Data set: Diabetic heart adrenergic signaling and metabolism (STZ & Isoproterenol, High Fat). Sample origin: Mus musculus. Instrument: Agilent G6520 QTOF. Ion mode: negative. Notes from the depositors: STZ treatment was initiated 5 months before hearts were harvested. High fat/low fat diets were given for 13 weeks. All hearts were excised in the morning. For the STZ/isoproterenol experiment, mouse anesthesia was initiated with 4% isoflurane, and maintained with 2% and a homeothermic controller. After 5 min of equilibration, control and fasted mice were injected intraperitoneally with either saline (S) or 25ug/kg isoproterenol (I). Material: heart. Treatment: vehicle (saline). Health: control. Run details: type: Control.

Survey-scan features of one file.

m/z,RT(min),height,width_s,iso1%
560.976,9.53,8.7e2,13,-
406.142,9.53,8.2e2,15,-
284.950,9.55,1.0e3,14,-
390.909,9.55,1.0e3,11,-
431.942,9.55,8.2e2,30,-
388.910,9.57,1.9e3,23,-
520.984,9.57,1.6e3,17,-
282.949,9.57,1.5e3,27,-
266.981,9.57,1.4e3,25,-
332.952,9.57,1.4e3,23,-
378.958,9.58,2.7e3,20,-
370.945,9.58,2.2e3,23,-
322.942,9.60,1.1e3,18,-
123.023,9.60,9.5e2,19,-
452.988,9.60,9.5e2,5,-
535.903,9.60,8.5e2,20,-
590.231,9.62,3.8e3,18,36
327.220,9.62,1.4e3,65,-
418.950,9.62,1.4e3,18,-
328.957,9.62,1.2e3,10,-
439.039,9.62,9.6e2,8,-
459.980,9.62,9.2e2,9,-
253.205,9.62,8.2e2,9,-
479.945,9.62,8.0e2,19,-
312.988,9.63,3.7e3,25,-
484.916,9.63,1.1e3,17,-
612.211,9.63,1.0e3,16,-
476.913,9.63,8.6e2,8,-
517.941,9.63,8.4e2,10,-
324.939,9.63,8.2e2,22,-
469.931,9.65,9.7e2,16,-
542.876,9.65,9.4e2,13,-
648.186,9.65,8.9e2,18,-
832.536,9.67,1.2e3,24,-
142.015,9.67,9.7e2,50,-
446.864,9.67,9.6e2,34,-
262.915,9.67,9.3e2,23,-
309.208,9.67,8.2e2,25,-
525.948,9.67,8.2e2,10,-
124.997,9.68,4.1e3,4,-
256.839,9.68,1.3e3,9,-
138.936,9.68,8.8e2,31,-
138.049,9.70,2.6e3,19,-
405.140,9.70,2.5e3,33,-
269.953,9.70,2.1e3,24,-
345.876,9.70,1.5e3,30,-
864.547,9.70,1.5e3,79,-
142.013,9.70,1.3e3,11,-
434.899,9.70,7.9e2,8,-
546.263,9.71,1.9e3,17,-
335.922,9.71,1.6e3,23,-
392.841,9.71,1.6e3,23,-
494.875,9.71,1.1e3,17,-
222.922,9.73,1.6e3,29,-
270.932,9.73,1.5e3,32,-
229.961,9.73,1.5e3,25,-
525.285,9.73,1.3e3,23,-
433.873,9.73,1.0e3,19,-
258.840,9.73,1.0e3,8,-
534.860,9.73,9.6e2,16,-
440.847,9.73,8.4e2,15,-
162.952,9.75,2.7e3,28,-
180.999,9.75,2.1e3,32,-
289.917,9.75,1.4e3,14,-
465.102,9.75,1.4e3,30,-
182.917,9.75,1.3e3,11,-
476.906,9.75,1.3e3,13,-
247.031,9.75,1.1e3,33,-
441.882,9.75,9.1e2,16,-
829.476,9.75,8.5e2,30,82
383.103,9.75,8.0e2,14,-
125.002,9.76,3.3e3,18,-
287.919,9.76,2.8e3,27,-
405.133,9.76,2.1e3,7,-
327.910,9.76,2.0e3,26,-
400.854,9.76,2.0e3,19,-
790.495,9.76,1.4e3,48,-
428.901,9.76,1.2e3,25,-
204.905,9.76,9.8e2,21,-
354.846,9.76,9.5e2,20,-
506.819,9.76,8.5e2,15,-
180.918,9.78,3.5e3,33,-
352.849,9.78,2.9e3,23,-
204.961,9.78,2.2e3,28,-
248.885,9.78,2.1e3,23,-
164.971,9.78,1.7e3,44,-
393.882,9.78,1.6e3,24,-
288.876,9.78,1.3e3,17,-
156.948,9.78,1.3e3,29,-
375.915,9.78,1.2e3,23,-
248.962,9.78,1.1e3,76,-
544.248,9.78,1.0e3,25,50
154.937,9.78,9.9e2,63,-
286.957,9.78,9.6e2,23,-
310.924,9.78,9.1e2,18,-
253.208,9.78,9.0e2,11,-
98.946,9.78,8.3e2,34,-
294.892,9.80,4.0e3,20,-
429.110,9.80,2.6e3,41,31
246.969,9.80,2.4e3,32,-
907.502,9.80,1.3e3,16,-
412.802,9.80,1.1e3,21,-
453.838,9.80,9.9e2,12,-
286.879,9.81,3.2e3,25,-
176.975,9.81,2.7e3,43,-
347.878,9.81,1.6e3,26,-
329.917,9.81,1.3e3,16,-
635.188,9.81,1.3e3,83,-
443.114,9.81,1.3e3,48,-
227.054,9.81,1.2e3,7,-
271.964,9.81,1.1e3,11,-
774.504,9.81,1.0e3,22,-
968.519,9.81,9.0e2,10,-
159.094,9.81,8.4e2,19,-
334.883,9.83,2.4e3,17,-
344.837,9.83,1.3e3,28,-
405.834,9.83,8.5e2,26,-
99.001,9.83,8.2e2,35,-
226.992,9.83,8.1e2,9,-
251.020,9.85,1.3e3,16,-
458.810,9.85,1.3e3,21,-
282.240,9.85,1.2e3,44,-
451.837,9.85,8.9e2,22,-
769.457,9.85,8.7e2,38,-
161.986,9.86,2.6e3,25,-
248.883,9.86,2.3e3,13,-
208.011,9.86,1.9e3,16,-
166.001,9.86,1.8e3,17,-
289.923,9.86,1.7e3,14,-
198.955,9.86,1.6e3,35,-
74.021,9.86,1.6e3,21,-
410.806,9.86,1.3e3,25,-
186.027,9.86,1.1e3,13,-
453.844,9.86,1.1e3,13,-
896.565,9.86,1.1e3,37,-
337.933,9.86,8.7e2,13,-
405.140,9.88,2.4e3,18,30
395.887,9.88,1.3e3,4,-
288.880,9.88,1.1e3,9,-
335.927,9.90,1.1e3,8,-
113.028,9.91,1.6e3,8,-
82.023,9.91,1.1e3,21,-
385.867,9.91,1.0e3,22,-
346.834,9.91,1.0e3,24,-
511.799,9.91,7.9e2,18,-
362.802,9.93,1.1e3,28,-
304.845,9.95,2.5e3,27,-
306.843,9.95,1.7e3,25,-
182.916,9.95,1.4e3,21,-
364.799,9.95,1.1e3,21,-
968.521,9.95,1.1e3,11,-
387.870,9.95,1.0e3,26,-
991.946,9.95,8.7e2,20,-
405.839,9.95,8.3e2,12,-
153.021,9.96,3.4e3,17,-
223.956,9.96,8.8e2,25,-
176.036,9.98,4.5e3,28,-
116.962,9.98,3.8e3,56,-
210.977,9.98,1.3e3,19,-
258.981,9.98,1.0e3,18,-
233.993,9.98,1.0e3,19,-
296.830,9.98,9.2e2,21,-
829.472,9.98,8.2e2,24,-
316.939,9.98,7.9e2,14,-
238.875,10.00,2.8e3,30,-
404.794,10.00,8.6e2,14,-
207.059,10.01,2.5e3,34,-
240.871,10.01,2.0e3,31,-
296.834,10.01,1.1e3,20,-
198.883,10.03,3.8e3,32,-
188.996,10.03,2.7e3,26,-
190.993,10.03,1.2e3,19,-
443.118,10.03,9.5e2,8,-
298.830,10.03,7.9e2,15,-
222.925,10.05,9.9e2,13,-
260.833,10.06,1.2e3,20,-
480.717,10.06,8.6e2,6,-
258.837,10.08,3.5e3,24,-
314.797,10.08,1.3e3,18,-
118.964,10.08,1.2e3,40,-
256.840,10.10,3.6e3,25,-
200.880,10.10,2.4e3,36,-
421.211,10.10,2.2e3,42,-
114.014,10.11,2.8e3,25,-
250.824,10.11,1.8e3,27,-
227.094,10.11,1.6e3,10,-
316.794,10.11,1.3e3,21,-
793.533,10.11,8.0e2,38,-
896.564,10.13,8.5e2,18,-
146.054,10.13,8.4e2,7,-
636.191,10.13,7.9e2,60,-
113.030,10.16,3.1e3,26,-
248.827,10.16,1.8e3,23,-
357.826,10.16,1.5e3,28,-
248.959,10.16,1.1e3,9,-
152.929,10.18,1.1e3,31,-
519.092,10.18,9.8e2,27,-
115.033,10.18,8.1e2,12,-
155.057,10.20,3.4e3,33,-
359.822,10.20,8.6e2,23,-
